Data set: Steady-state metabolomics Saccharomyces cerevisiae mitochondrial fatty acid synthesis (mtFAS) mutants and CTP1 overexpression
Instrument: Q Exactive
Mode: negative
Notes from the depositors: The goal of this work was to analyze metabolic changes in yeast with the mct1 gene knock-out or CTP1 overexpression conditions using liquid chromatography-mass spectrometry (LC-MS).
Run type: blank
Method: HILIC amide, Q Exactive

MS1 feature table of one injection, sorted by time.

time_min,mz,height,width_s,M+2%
10.89,146.056,2.3e6,3,-
10.89,141.021,2.3e6,3,-
10.89,142.041,2.2e6,3,-
10.89,170.047,2.1e6,3,-
10.89,264.100,1.7e6,3,-
10.89,158.036,1.7e6,3,-
10.89,201.090,1.6e6,3,-
10.89,251.105,1.5e6,3,-
10.89,132.021,1.5e6,3,-
10.89,102.010,1.5e6,3,-
10.89,144.021,1.3e6,3,-
10.89,144.044,1.2e6,2,-
10.89,276.100,1.2e6,3,-
10.89,173.066,1.0e6,3,-
10.89,124.015,9.8e5,2,-
10.89,174.042,9.2e5,3,-
10.89,186.042,9.0e5,3,-
10.89,197.058,8.9e5,3,-
10.89,170.073,8.4e5,3,-
10.89,140.026,7.5e5,1,-
10.89,214.110,7.4e5,6,-
10.89,241.121,7.1e5,10,-
10.89,303.111,7.0e5,3,-
10.89,103.016,7.0e5,3,-
10.89,120.061,7.0e5,3,-
10.89,263.105,6.8e5,3,-
10.89,178.062,6.7e5,3,-
10.89,156.032,6.4e5,3,-
10.89,215.069,6.4e5,3,-
10.89,133.016,6.3e5,2,-
10.89,136.015,6.3e5,3,-
10.89,151.052,1.1e6,3,-
10.90,185.047,1.4e6,3,-
10.90,135.020,8.1e5,3,-
10.90,282.111,7.0e5,4,-
10.90,238.074,6.3e5,2,-
10.90,223.074,2.2e6,3,-
10.90,178.099,1.2e6,3,-
10.90,212.058,1.1e6,2,-
10.90,293.127,9.8e5,3,-
10.91,181.052,1.6e6,3,-
10.91,94.005,7.7e5,3,-
10.91,116.934,6.3e5,3,-
10.91,93.021,6.3e5,3,-
10.91,238.085,2.0e6,3,-
10.91,123.020,1.1e6,3,-
10.91,108.034,7.1e5,2,-
10.92,159.031,2.9e6,3,-
10.92,82.041,2.4e6,3,-
10.92,82.030,2.1e6,2,-
10.92,277.009,2.0e6,3,-
10.92,187.074,1.9e6,3,-
10.92,135.032,1.8e6,3,-
10.92,148.063,1.6e6,6,-
10.92,111.020,1.4e6,3,-
10.92,99.020,1.4e6,3,-
10.92,121.028,1.2e6,3,-
10.92,119.037,1.2e6,3,-
10.92,146.047,1.2e6,3,-
10.92,114.937,1.0e6,6,-
10.92,291.111,9.7e5,3,-
10.92,250.085,8.6e5,3,-
10.92,137.036,8.0e5,3,-
10.92,121.056,7.9e5,2,-
10.92,187.082,7.8e5,3,-
10.92,177.042,7.5e5,3,-
10.92,149.083,6.9e5,11,-
10.92,226.110,6.6e5,3,-
10.92,133.057,6.1e5,3,-
10.92,135.040,6.0e5,3,-
10.92,228.100,5.9e5,3,-
10.92,182.989,1.6e6,1,-
10.92,184.916,7.7e5,4,-
10.93,129.976,1.4e6,2,-
10.93,262.976,8.3e5,2,-
10.93,127.002,8.3e5,4,-
10.93,330.964,7.8e5,2,-
10.93,384.935,2.4e6,2,-
10.93,196.972,1.8e6,1,-
10.93,203.940,5.8e5,2,-
10.95,130.932,8.4e5,4,-
10.96,111.000,1.5e6,44,-
10.96,123.902,7.4e5,9,-
10.96,139.897,6.2e5,6,-
10.97,146.927,6.8e5,6,-
11.07,220.992,1.5e6,23,-
11.07,217.997,7.6e5,22,-
11.07,187.023,7.7e5,10,-
11.14,201.982,1.7e6,22,-
11.20,118.051,6.6e5,29,-
11.25,116.921,1.4e6,28,-
11.26,99.926,8.7e5,30,-
11.26,113.927,6.2e5,30,-
11.26,132.924,6.4e5,28,-
11.29,144.924,5.9e5,31,-
11.33,174.956,1.2e6,14,-
11.39,89.025,8.5e5,22,-
11.45,132.067,1.3e6,34,-
11.45,204.013,1.0e6,11,-
11.47,261.059,7.2e5,7,-
11.53,341.099,7.9e5,8,-
11.56,518.222,1.3e6,11,-
11.57,236.953,7.2e5,8,-
11.59,544.238,1.9e6,10,-
11.59,588.256,1.3e6,9,-
11.60,194.906,2.9e6,5,-
11.60,519.215,1.6e6,11,-
11.60,105.020,1.1e6,24,-
11.60,216.051,9.4e5,7,-
11.61,123.902,9.2e5,2,-
11.61,83.025,7.1e5,2,-
11.61,120.057,6.7e5,2,-
11.61,148.052,6.3e5,2,-
11.61,91.030,6.2e5,2,-
11.61,134.036,6.2e5,2,-
11.61,100.004,6.1e5,40,-
11.61,114.937,5.9e5,1,-
11.62,109.041,8.6e5,2,-
11.62,95.917,6.1e5,2,-
11.66,544.238,1.8e6,19,-
11.66,105.020,1.2e6,53,-
11.68,519.215,1.6e6,15,-
11.68,650.316,1.2e6,28,-
11.70,456.218,1.8e6,34,-
11.74,518.222,1.3e6,15,-
11.80,580.262,7.0e5,32,-
11.81,112.986,1.5e6,3,-
11.86,106.041,1.0e6,2,-
11.87,173.093,6.4e5,23,-
11.88,130.993,6.0e5,82,-
11.92,112.986,1.6e6,7,-
12.02,112.986,1.6e6,30,-
12.06,106.041,1.0e6,1,-
12.56,659.293,7.4e5,46,-
12.59,615.275,8.8e5,72,-
12.64,195.906,8.4e5,43,-
12.66,236.953,8.7e5,78,-
12.69,272.883,7.1e5,73,-
12.75,112.986,1.1e6,20,-
12.77,174.956,1.3e6,33,-
12.77,100.934,2.4e6,7,-
12.81,136.892,1.1e6,28,-
12.89,106.041,9.8e5,1,-
12.97,112.986,1.1e6,14,-
12.97,182.989,7.7e5,13,-
13.00,134.899,7.2e5,6,-
13.01,553.282,1.0e6,89,-
13.02,721.353,7.5e5,89,-
13.02,134.899,6.4e5,8,-
13.03,187.942,1.2e6,14,-
13.03,231.932,6.9e5,14,-
13.04,651.300,6.9e5,12,-
13.08,201.041,6.0e5,24,-
13.10,236.078,2.2e6,12,-
13.10,357.178,2.6e6,13,-
13.10,189.077,9.1e5,11,-
13.11,278.088,1.9e6,8,-
13.11,157.051,1.1e6,16,-
13.14,224.024,9.6e5,12,-
13.14,216.051,6.9e5,19,-
13.14,792.391,6.2e5,20,-
13.14,205.072,6.1e5,15,-
13.15,200.057,6.5e5,20,-
13.17,201.071,8.8e5,24,-
13.18,187.061,1.1e6,17,-
13.20,669.331,1.0e6,32,-
13.21,262.093,6.2e5,19,-
13.21,203.056,1.3e6,20,-
13.22,428.215,2.4e6,23,-
13.22,195.051,2.0e6,25,-
13.22,221.067,8.9e5,18,-
13.22,402.188,6.5e5,29,-
13.22,527.236,6.2e5,17,-
13.23,303.120,6.0e5,17,-
13.24,623.316,2.6e6,24,-
13.24,455.141,6.0e5,20,-
13.25,94.981,2.9e6,8,-
13.25,178.072,1.4e6,28,-
13.28,694.354,1.4e6,37,-
13.31,132.924,1.5e6,40,-
13.39,668.327,2.9e6,33,-
13.44,499.253,1.3e6,33,-
13.45,309.083,2.0e6,12,-
13.48,382.136,8.0e5,9,-
13.50,134.899,7.3e5,3,-
13.51,134.899,7.9e5,2,-
13.51,570.290,7.9e5,37,-
13.51,366.104,1.5e6,6,-
13.52,739.364,1.5e6,36,-
13.55,740.369,6.1e5,36,-
13.56,134.899,9.1e5,2,-
13.56,96.964,7.3e5,4,-
13.58,134.899,9.6e5,1,-
13.60,96.964,8.5e5,3,-
13.60,195.906,7.8e5,29,-
13.61,132.901,8.7e5,17,-
13.61,180.860,7.1e5,36,-
13.61,137.892,6.0e5,18,-
13.62,96.964,9.0e5,1,-
13.64,134.899,8.9e5,3,-
13.65,135.895,1.7e6,19,-
13.65,174.956,1.6e6,38,-
13.66,188.972,1.3e6,26,-
13.67,319.024,8.6e5,6,-
13.68,179.056,6.9e5,9,-
13.69,134.899,8.3e5,7,-
13.69,325.035,6.0e5,5,-
13.70,337.035,1.5e6,5,7
13.70,353.030,7.7e5,4,-
13.72,216.854,2.7e6,9,-
13.73,196.892,6.6e5,2,-
13.73,198.881,7.8e5,6,-
13.73,810.401,9.0e5,41,-
13.74,765.391,7.8e5,50,-
13.74,97.960,6.8e5,5,-
13.74,180.883,6.1e5,5,-
13.74,197.886,2.7e6,5,-
13.74,260.839,2.0e6,5,8
13.74,641.327,5.8e5,9,-
13.75,257.845,8.4e5,5,-
13.75,98.965,7.9e5,5,-
13.75,251.867,1.4e6,5,-
13.75,261.835,1.3e6,5,-
13.75,167.997,1.2e6,5,-
13.75,133.015,1.0e6,6,-
13.75,195.992,7.0e5,5,-
13.76,99.926,1.9e6,10,-
13.76,163.888,6.1e5,5,-
13.76,79.957,6.7e5,5,-
13.76,314.836,6.5e5,3,-
13.76,242.850,2.0e6,7,-
13.76,241.851,8.2e5,7,-
13.77,236.852,1.2e6,7,-
13.77,354.061,9.1e5,6,-
13.77,114.934,7.4e5,27,-
13.78,322.830,1.2e6,9,-
13.78,881.438,8.4e5,8,-
13.78,312.835,7.8e5,4,-
13.78,244.852,7.2e5,7,-
13.78,308.837,6.7e5,4,-
13.78,240.850,1.4e6,7,-
13.78,239.851,1.3e6,7,-
13.78,238.850,7.5e5,7,-
13.78,311.836,6.7e5,4,-
13.78,616.305,6.3e5,13,-
13.79,317.828,2.2e6,9,-
13.79,319.828,1.4e6,9,-
13.79,134.865,1.4e6,72,-
13.79,316.827,1.3e6,9,-
13.79,136.863,8.0e5,69,-
13.80,320.828,3.3e6,9,-
13.80,318.827,2.4e6,9,-
13.80,314.828,1.8e6,9,-
13.80,196.976,1.0e6,6,-
13.80,353.903,6.5e5,17,-
13.80,573.777,7.7e5,10,-
13.80,624.793,6.0e5,11,-
13.80,356.905,6.0e5,18,-
13.81,348.904,9.4e5,23,-
13.82,134.899,6.9e5,2,-
13.83,354.902,1.5e6,21,-
13.83,351.903,1.1e6,24,-
13.83,294.845,9.3e5,18,-
13.83,952.476,6.4e5,9,-
13.83,171.911,2.8e6,17,-
13.83,132.868,2.5e6,77,-
13.83,350.902,6.1e5,21,-
13.83,574.277,5.8e5,6,-
13.84,511.252,1.1e6,12,-
13.84,352.902,1.1e6,23,-
13.84,123.902,9.3e5,57,-
13.84,313.854,5.8e5,15,-
13.85,236.880,1.8e6,29,-
13.85,134.899,6.1e5,3,-
13.85,292.844,5.8e5,22,-
13.85,158.893,3.4e6,23,-
13.85,231.879,3.3e6,29,-
13.86,233.879,2.0e6,29,-
13.86,609.300,8.6e5,25,-
13.86,566.768,6.0e5,11,-
13.87,106.041,1.1e6,1,-
13.87,583.292,6.0e5,20,-
13.87,228.880,2.8e6,30,-
13.87,230.878,1.8e6,29,-
13.88,146.926,8.0e5,35,-
13.88,836.429,7.1e5,14,-
13.88,645.315,6.0e5,16,-
13.90,546.771,1.9e6,17,-
13.90,340.796,8.9e5,71,-
13.90,602.287,6.2e5,14,-
13.91,695.831,6.1e5,14,-
13.92,134.899,7.2e5,3,-
13.94,547.273,1.1e6,16,-
13.94,337.796,6.6e5,69,-
13.97,644.818,8.6e5,27,-
13.97,582.289,2.3e6,20,-
13.98,573.284,8.2e5,21,-
13.99,582.791,1.4e6,20,-
14.00,653.327,1.8e6,29,-
14.00,680.336,8.1e5,28,-
14.00,715.854,7.8e5,24,-
14.00,618.810,6.7e5,24,-
14.01,617.808,2.1e6,25,-
14.01,134.899,7.0e5,3,-
14.02,653.828,1.4e6,29,-
14.03,724.364,1.2e6,39,-
14.03,637.806,6.0e5,22,-
14.04,134.899,7.7e5,2,-
14.04,106.041,6.8e5,2,-
14.05,608.803,1.1e6,23,-
14.05,654.329,6.4e5,25,-
14.05,751.372,5.9e5,28,-
14.06,338.795,7.2e5,67,-
14.06,679.840,7.6e5,41,-
14.07,134.899,7.0e5,4,-
14.09,180.860,1.2e6,95,-
14.09,688.846,1.5e6,32,-
14.11,689.346,1.2e6,35,-
14.12,134.899,6.9e5,2,-
14.13,644.322,9.2e5,29,-
14.15,178.859,7.4e5,96,-
14.15,134.899,6.9e5,5,-
14.16,177.860,7.9e5,95,-
14.17,760.384,7.5e5,46,-
14.17,724.865,9.8e5,34,-
14.18,795.402,6.1e5,48,-
14.20,106.041,1.4e6,1,-
14.20,689.847,5.9e5,24,-
14.22,122.974,7.6e5,6,-
14.23,158.893,2.1e6,5,-
14.24,134.899,6.9e5,2,-
14.24,122.974,1.0e6,2,-
14.24,174.861,7.3e5,97,-
14.25,524.266,6.4e5,34,-
14.26,134.899,7.3e5,2,-
14.28,759.883,8.5e5,47,-
14.31,134.899,7.5e5,2,-
14.32,122.974,1.2e6,4,-
14.33,134.899,7.3e5,2,-
14.35,134.899,7.4e5,2,-
14.37,122.974,1.5e6,3,-
14.37,134.899,7.1e5,3,-
14.41,595.303,9.5e5,56,-
14.42,559.784,9.4e5,47,-
14.45,134.899,7.2e5,1,-
14.48,560.286,6.1e5,34,-
14.49,715.359,6.2e5,45,-
14.52,134.899,7.8e5,4,-
14.53,106.041,1.3e6,2,-
14.55,134.899,7.0e5,2,-
14.58,134.899,7.0e5,4,-
14.61,595.805,6.4e5,53,-
14.64,278.870,8.2e5,49,-
14.64,277.874,6.2e5,47,-
14.67,200.893,6.5e5,46,-
14.70,198.897,1.9e6,72,-
14.70,354.852,8.1e5,60,-
14.72,276.874,3.1e6,58,-
14.72,118.924,1.2e6,64,-
14.75,134.899,6.6e5,2,-
14.76,630.822,7.6e5,63,-
14.77,123.969,2.0e6,59,-
14.77,240.908,1.2e6,62,-
14.78,106.041,7.1e5,3,-
14.79,134.899,6.5e5,4,-
14.87,134.899,6.6e5,8,-
14.88,238.912,2.7e6,72,-
14.94,666.340,6.7e5,55,-
15.09,158.893,1.5e6,2,-
15.11,136.892,1.9e6,10,-
15.11,124.967,1.3e6,59,-
15.16,122.974,2.9e6,50,-
15.16,197.902,7.3e5,34,-
15.17,352.856,6.7e5,31,-
15.17,382.806,6.3e5,64,-
15.17,260.952,9.9e5,68,-
15.19,158.893,1.8e6,6,-
15.20,274.879,1.5e6,33,-
15.20,316.889,6.1e5,67,-
15.23,115.921,3.4e6,28,-
15.23,180.941,7.8e5,57,-
15.25,122.973,2.1e6,5,-
15.25,296.883,1.1e6,23,-
15.28,158.893,2.2e6,4,-
15.29,298.878,7.0e5,61,-
15.32,235.920,8.5e5,19,-
15.32,320.844,6.1e5,18,-
15.33,177.949,5.8e5,22,-
15.35,258.957,9.1e5,23,-
15.35,237.916,8.9e5,44,-
15.36,156.943,1.6e6,24,-
15.36,294.887,7.9e5,20,-
15.36,132.924,1.1e6,23,-
15.36,118.927,8.2e5,18,-
15.36,179.056,7.0e5,28,-
15.36,280.926,5.8e5,18,-
15.37,178.945,2.2e6,26,-
15.37,122.974,1.6e6,3,-
15.37,242.867,7.2e5,24,-
15.38,158.893,2.4e6,11,-
